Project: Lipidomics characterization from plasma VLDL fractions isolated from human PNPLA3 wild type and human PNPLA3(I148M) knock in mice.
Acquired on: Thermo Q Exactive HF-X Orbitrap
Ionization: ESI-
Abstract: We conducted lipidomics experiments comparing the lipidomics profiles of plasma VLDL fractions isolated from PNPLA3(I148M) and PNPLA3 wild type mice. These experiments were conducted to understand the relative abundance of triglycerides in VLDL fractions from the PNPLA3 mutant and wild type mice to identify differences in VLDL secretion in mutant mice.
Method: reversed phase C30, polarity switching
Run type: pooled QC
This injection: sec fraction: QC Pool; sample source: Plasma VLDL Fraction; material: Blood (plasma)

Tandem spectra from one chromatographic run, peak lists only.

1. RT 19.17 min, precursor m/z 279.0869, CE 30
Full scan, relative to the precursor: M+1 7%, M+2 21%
strong (>30%): 128.009 215.115 243.110
medium (5-30%): 60.974 93.053 98.002 112.984 115.050 118.992 157.080 203.829 216.019 258.981

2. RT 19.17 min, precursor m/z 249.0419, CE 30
strong (>30%): 112.985 154.973

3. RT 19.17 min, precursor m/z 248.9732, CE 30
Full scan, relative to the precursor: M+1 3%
strong (>30%): 248.973
weak (<5%): 112.984 154.973

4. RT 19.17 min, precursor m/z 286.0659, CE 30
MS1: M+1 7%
strong (>30%): 112.984
medium (5-30%): 68.994 106.985 217.979 220.762
weak (<5%): 183.912 220.775

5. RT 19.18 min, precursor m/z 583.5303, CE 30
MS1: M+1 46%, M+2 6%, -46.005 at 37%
strong (>30%): 93.017 583.530
medium (5-30%): 112.985 185.172 220.849 220.864 563.521
weak (<5%): 69.097 84.041

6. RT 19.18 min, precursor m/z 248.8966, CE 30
strong (>30%): 112.984 154.973

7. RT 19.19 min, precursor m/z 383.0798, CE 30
strong (>30%): 112.984
medium (5-30%): 68.994 222.214 222.230
weak (<5%): 59.039 88.000 104.975 116.086 150.006

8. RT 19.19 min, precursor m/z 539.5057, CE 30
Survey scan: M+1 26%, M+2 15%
strong (>30%): 72.992 75.007 91.021 112.985 224.004 539.504
medium (5-30%): 80.991 89.951 142.179 152.135 183.894 278.767 282.266 472.330

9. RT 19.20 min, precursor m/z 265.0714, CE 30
strong (>30%): 112.985 223.987
medium (5-30%): 61.954 68.995 81.966 113.035 129.013 132.879 224.001 229.095

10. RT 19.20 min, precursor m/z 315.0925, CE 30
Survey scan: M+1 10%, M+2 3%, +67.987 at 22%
strong (>30%): 112.984
medium (5-30%): 68.994

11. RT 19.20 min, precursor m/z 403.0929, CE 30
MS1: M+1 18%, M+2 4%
strong (>30%): 100.932 115.920 158.975
medium (5-30%): 112.984

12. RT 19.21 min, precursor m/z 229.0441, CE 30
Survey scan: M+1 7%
strong (>30%): 112.984
medium (5-30%): 68.994 196.915

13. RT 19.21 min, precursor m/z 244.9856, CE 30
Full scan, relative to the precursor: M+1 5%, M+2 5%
strong (>30%): 180.989
medium (5-30%): 118.923

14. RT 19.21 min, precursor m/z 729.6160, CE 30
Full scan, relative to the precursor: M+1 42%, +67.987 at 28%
strong (>30%): 63.084 152.989 169.966 429.121 487.031 536.193 625.070 708.491

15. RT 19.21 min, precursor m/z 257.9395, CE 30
strong (>30%): 257.939
weak (<5%): 84.074 91.992 112.984 128.009 145.941 191.784 224.139

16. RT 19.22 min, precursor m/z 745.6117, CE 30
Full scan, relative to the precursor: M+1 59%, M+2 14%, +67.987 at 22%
strong (>30%): 105.948 148.807 194.189 219.213 224.849 224.859 261.844 304.768 341.999 354.181 438.971 495.147 564.735 647.261

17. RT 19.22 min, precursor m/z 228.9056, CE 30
strong (>30%): 112.985
medium (5-30%): 68.995 196.915
weak (<5%): 228.906

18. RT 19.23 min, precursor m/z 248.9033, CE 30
strong (>30%): 112.984 154.973

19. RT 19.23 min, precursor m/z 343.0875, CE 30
strong (>30%): 112.984
medium (5-30%): 68.994

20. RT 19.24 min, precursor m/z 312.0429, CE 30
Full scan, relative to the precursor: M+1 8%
strong (>30%): 112.984
medium (5-30%): 68.995
weak (<5%): 221.143 221.157

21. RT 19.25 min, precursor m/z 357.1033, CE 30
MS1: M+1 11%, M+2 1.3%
strong (>30%): 112.984
medium (5-30%): 68.994

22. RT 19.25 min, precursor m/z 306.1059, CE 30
strong (>30%): 61.987
medium (5-30%): 223.240

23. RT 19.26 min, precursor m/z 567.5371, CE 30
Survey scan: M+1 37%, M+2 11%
strong (>30%): 72.992 75.008 567.536
medium (5-30%): 64.088 91.021 112.984 251.913 276.943 370.705

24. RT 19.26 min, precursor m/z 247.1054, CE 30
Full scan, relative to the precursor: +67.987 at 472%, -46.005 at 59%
strong (>30%): 113.034 201.099 223.961
medium (5-30%): 57.033 59.049 87.055 103.039 112.984
weak (<5%): 69.087 104.984 133.126 164.858 178.948 218.257

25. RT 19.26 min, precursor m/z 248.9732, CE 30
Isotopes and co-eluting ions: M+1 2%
strong (>30%): 248.973
weak (<5%): 112.984 154.973

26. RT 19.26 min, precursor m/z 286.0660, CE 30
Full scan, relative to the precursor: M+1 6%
strong (>30%): 112.984
medium (5-30%): 68.994
weak (<5%): 106.985 183.913 217.979

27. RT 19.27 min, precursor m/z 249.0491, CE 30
strong (>30%): 112.984 154.973

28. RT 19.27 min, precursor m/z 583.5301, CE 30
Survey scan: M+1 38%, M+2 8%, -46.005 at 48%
strong (>30%): 93.017 583.529
medium (5-30%): 220.770 563.525
weak (<5%): 68.936 68.964 76.899 90.033 419.251 553.384

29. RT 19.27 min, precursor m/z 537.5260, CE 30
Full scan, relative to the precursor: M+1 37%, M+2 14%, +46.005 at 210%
strong (>30%): 59.013 221.048 221.064 537.525
medium (5-30%): 78.891 110.099 112.985 126.887 179.931 374.389 511.401 511.666

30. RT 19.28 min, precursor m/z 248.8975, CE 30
strong (>30%): 112.984 154.973 248.901

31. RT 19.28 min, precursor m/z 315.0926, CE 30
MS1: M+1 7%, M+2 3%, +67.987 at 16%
strong (>30%): 112.984
medium (5-30%): 68.994

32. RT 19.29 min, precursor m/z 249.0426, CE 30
strong (>30%): 112.985 154.973

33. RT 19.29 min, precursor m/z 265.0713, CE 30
strong (>30%): 112.985 223.990
medium (5-30%): 61.987 102.121 126.002 129.013 132.878 170.947 224.002 229.094

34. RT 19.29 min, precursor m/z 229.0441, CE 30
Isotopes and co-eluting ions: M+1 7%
strong (>30%): 112.984
medium (5-30%): 68.994 196.915
weak (<5%): 115.050

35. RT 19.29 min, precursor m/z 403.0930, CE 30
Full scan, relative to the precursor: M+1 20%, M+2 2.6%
strong (>30%): 100.932 115.920 158.975
medium (5-30%): 112.985
weak (<5%): 116.927

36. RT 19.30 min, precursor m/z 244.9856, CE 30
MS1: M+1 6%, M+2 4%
strong (>30%): 180.989
medium (5-30%): 118.923

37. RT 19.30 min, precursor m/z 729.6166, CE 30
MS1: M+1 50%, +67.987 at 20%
strong (>30%): 75.070 88.874 102.939 112.984 116.066 183.863 187.933 232.952 252.116 267.902 329.107 501.482

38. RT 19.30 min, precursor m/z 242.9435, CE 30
strong (>30%): 174.955 187.120 215.115
medium (5-30%): 87.055 112.984 113.035 115.050 129.066 146.960 148.956 159.124
weak (<5%): 68.994 127.050 170.093

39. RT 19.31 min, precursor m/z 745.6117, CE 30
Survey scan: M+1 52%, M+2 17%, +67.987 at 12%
strong (>30%): 221.053
medium (5-30%): 102.114 112.984 164.127 220.072 450.380 629.385 702.163

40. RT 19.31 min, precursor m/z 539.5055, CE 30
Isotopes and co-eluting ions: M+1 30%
strong (>30%): 75.008 91.021 112.985 222.233 539.505
medium (5-30%): 72.992 186.118 296.687 305.004 310.984 345.139 523.689

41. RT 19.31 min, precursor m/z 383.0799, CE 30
strong (>30%): 112.984
medium (5-30%): 68.994
weak (<5%): 110.077 141.168 256.318 297.840 303.362 355.257

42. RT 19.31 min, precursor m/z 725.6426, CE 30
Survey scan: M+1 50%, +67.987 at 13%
strong (>30%): 96.918 221.004 246.177 266.015 287.210 302.009 318.214 355.055 518.919

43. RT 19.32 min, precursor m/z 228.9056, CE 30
strong (>30%): 112.985
medium (5-30%): 68.994 196.916
weak (<5%): 228.906

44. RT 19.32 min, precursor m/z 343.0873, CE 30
strong (>30%): 112.984
medium (5-30%): 68.994 221.047
weak (<5%): 65.986

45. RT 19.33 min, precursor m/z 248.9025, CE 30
strong (>30%): 112.984 154.973

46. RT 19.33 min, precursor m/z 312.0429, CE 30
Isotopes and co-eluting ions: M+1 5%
strong (>30%): 112.984
medium (5-30%): 68.994 221.152

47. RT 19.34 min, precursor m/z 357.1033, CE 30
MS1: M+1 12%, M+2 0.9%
strong (>30%): 112.984
medium (5-30%): 68.994

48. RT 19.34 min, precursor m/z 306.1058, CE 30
strong (>30%): 61.987
weak (<5%): 223.234 223.249

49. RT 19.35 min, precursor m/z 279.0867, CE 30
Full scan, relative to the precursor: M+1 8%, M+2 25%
strong (>30%): 128.009 215.115 243.110
medium (5-30%): 62.948 114.909 115.050 115.072 118.001 118.991 154.180 187.120 194.019 235.888 272.880

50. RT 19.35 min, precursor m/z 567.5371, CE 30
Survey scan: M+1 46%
strong (>30%): 72.992 75.008 91.021 220.917 567.536
medium (5-30%): 102.113 112.984 120.132 220.904 220.932 348.950 353.804 486.983

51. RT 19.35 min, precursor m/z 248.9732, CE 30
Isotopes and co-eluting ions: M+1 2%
strong (>30%): 248.973
weak (<5%): 112.984 154.973

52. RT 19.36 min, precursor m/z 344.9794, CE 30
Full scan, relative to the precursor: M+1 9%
strong (>30%): 280.983
medium (5-30%): 61.009 65.919 68.994 99.069 112.985 200.053 209.013 227.160
weak (<5%): 114.853

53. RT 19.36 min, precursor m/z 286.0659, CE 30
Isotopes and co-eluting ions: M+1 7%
strong (>30%): 112.984
medium (5-30%): 68.994 106.985
weak (<5%): 183.913 217.979

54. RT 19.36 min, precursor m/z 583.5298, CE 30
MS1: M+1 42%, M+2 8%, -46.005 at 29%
strong (>30%): 93.017 583.529
medium (5-30%): 220.767 220.781 563.525
weak (<5%): 63.922 65.986 74.873 91.021 98.919 101.023 359.902 417.038 531.526

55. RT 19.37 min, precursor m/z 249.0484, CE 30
strong (>30%): 112.984 154.973 249.045

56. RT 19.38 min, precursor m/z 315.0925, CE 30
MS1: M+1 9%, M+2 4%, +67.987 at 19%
strong (>30%): 112.985
medium (5-30%): 68.994

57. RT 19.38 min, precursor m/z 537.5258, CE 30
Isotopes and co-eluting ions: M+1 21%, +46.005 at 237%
strong (>30%): 59.013 537.526
medium (5-30%): 61.047 77.978 112.984 127.903 191.129 197.204 309.742 507.514

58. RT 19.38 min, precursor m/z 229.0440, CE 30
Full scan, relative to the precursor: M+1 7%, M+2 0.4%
strong (>30%): 112.984
medium (5-30%): 68.994
weak (<5%): 196.915

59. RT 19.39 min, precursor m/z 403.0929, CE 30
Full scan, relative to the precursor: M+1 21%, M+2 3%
strong (>30%): 100.932 115.920 158.975
medium (5-30%): 112.984

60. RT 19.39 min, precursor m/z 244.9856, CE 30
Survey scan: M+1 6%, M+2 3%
strong (>30%): 180.989
medium (5-30%): 118.923

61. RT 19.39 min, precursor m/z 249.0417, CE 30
strong (>30%): 112.984 154.973

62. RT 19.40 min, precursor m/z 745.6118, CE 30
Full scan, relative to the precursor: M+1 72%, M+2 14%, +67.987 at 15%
strong (>30%): 60.892 65.987 112.985 169.838 439.125 632.448

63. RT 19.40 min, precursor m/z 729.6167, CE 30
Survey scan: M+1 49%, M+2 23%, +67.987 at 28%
strong (>30%): 65.887 65.932 65.934 158.949 222.226 222.239 251.200 274.869 361.321 383.839 695.224
medium (5-30%): 80.918 200.790

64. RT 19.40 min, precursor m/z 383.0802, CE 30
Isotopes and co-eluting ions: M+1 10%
strong (>30%): 112.984
medium (5-30%): 68.994
weak (<5%): 72.101 182.087 206.939 289.150 377.063

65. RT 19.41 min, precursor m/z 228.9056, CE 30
strong (>30%): 112.984
medium (5-30%): 68.994
weak (<5%): 196.915 228.906

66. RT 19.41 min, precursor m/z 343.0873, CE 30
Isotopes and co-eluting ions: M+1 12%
strong (>30%): 112.985
medium (5-30%): 68.995 221.050 221.064

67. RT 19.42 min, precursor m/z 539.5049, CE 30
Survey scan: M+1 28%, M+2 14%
strong (>30%): 72.992 75.007 91.021 221.045 539.505
medium (5-30%): 59.013 59.965 112.985 147.997 219.994 221.060 247.780 378.327 523.454

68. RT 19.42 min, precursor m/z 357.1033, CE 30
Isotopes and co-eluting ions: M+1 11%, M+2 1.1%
strong (>30%): 112.984
medium (5-30%): 68.994

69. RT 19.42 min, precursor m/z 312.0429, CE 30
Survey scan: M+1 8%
strong (>30%): 112.985
medium (5-30%): 68.994
weak (<5%): 223.144

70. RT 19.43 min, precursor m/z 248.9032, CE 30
strong (>30%): 112.984 154.973

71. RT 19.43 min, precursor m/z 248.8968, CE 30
strong (>30%): 112.984 154.973 248.899

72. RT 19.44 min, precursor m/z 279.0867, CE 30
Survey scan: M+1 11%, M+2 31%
strong (>30%): 128.009 215.115 220.935 243.110
medium (5-30%): 61.987 112.985 115.050 118.992 148.956 162.191 187.119 220.922 234.271 236.912

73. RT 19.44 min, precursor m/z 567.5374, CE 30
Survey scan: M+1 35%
strong (>30%): 72.992 75.007 91.021 224.804 567.536
medium (5-30%): 62.023 63.061 77.909 94.917 98.099 472.144 522.657 523.591 540.356

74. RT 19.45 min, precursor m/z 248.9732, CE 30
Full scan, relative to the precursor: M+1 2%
strong (>30%): 248.973
weak (<5%): 112.984 154.973

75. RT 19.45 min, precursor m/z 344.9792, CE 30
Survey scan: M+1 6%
strong (>30%): 280.983
medium (5-30%): 59.033 68.995 69.950 75.104 79.046 79.112 112.985 254.229
weak (<5%): 63.939

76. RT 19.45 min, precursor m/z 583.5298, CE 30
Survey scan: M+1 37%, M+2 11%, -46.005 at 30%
strong (>30%): 93.017 583.529
medium (5-30%): 91.021 112.985 159.959 242.943
weak (<5%): 55.995 66.008 220.215 271.193 296.046 299.236 309.104 411.040

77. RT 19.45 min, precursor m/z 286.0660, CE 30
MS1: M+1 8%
strong (>30%): 112.984
medium (5-30%): 68.994 106.985 220.771
weak (<5%): 183.913 217.979

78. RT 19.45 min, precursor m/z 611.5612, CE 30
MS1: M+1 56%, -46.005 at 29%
strong (>30%): 93.017 220.754 611.560
medium (5-30%): 112.985 125.094 184.894 220.771 225.147 268.095 330.232 402.754 453.490 533.117 547.046

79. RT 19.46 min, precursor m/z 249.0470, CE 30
strong (>30%): 112.984 154.973

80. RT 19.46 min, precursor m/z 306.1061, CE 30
strong (>30%): 61.987
medium (5-30%): 223.084
weak (<5%): 247.980

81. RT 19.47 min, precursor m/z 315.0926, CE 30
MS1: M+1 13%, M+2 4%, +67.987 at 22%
strong (>30%): 112.984
medium (5-30%): 68.994

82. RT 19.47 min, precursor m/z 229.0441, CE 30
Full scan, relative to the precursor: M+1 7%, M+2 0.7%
strong (>30%): 112.984
medium (5-30%): 68.994 196.915

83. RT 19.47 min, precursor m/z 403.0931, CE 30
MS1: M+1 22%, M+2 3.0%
strong (>30%): 100.932 115.920 158.975
medium (5-30%): 112.985
weak (<5%): 114.881

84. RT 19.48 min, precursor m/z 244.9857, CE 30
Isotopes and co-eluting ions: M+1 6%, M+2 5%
strong (>30%): 180.989
medium (5-30%): 118.923

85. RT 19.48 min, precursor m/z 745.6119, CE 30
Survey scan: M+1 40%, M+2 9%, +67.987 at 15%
strong (>30%): 55.086 59.956 65.913 102.113 112.984 130.055 248.154 669.769

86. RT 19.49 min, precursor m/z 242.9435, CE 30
strong (>30%): 174.955 187.120 215.115
medium (5-30%): 68.994 87.055 112.984 113.034 115.050 146.960 148.956 159.124
weak (<5%): 129.066 144.077 170.093

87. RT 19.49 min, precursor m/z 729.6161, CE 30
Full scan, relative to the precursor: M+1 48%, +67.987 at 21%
strong (>30%): 222.227 222.240 406.394 607.058
medium (5-30%): 125.855 128.137 362.921 512.045

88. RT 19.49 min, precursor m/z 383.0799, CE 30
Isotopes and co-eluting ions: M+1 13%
strong (>30%): 112.984
medium (5-30%): 68.995 222.219 222.233
weak (<5%): 63.931 82.043 85.069 116.928 216.769 238.949 248.122 335.880 345.277 374.218

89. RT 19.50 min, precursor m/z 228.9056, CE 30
strong (>30%): 112.984
medium (5-30%): 68.994 196.915
weak (<5%): 228.906

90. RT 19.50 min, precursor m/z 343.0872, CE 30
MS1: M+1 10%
strong (>30%): 112.984
medium (5-30%): 68.994

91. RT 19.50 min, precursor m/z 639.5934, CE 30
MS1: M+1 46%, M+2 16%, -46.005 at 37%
strong (>30%): 93.016 224.154 639.593
medium (5-30%): 84.100 115.088 174.126 198.121 230.795 239.127 422.997 498.674 526.696 588.996 597.987
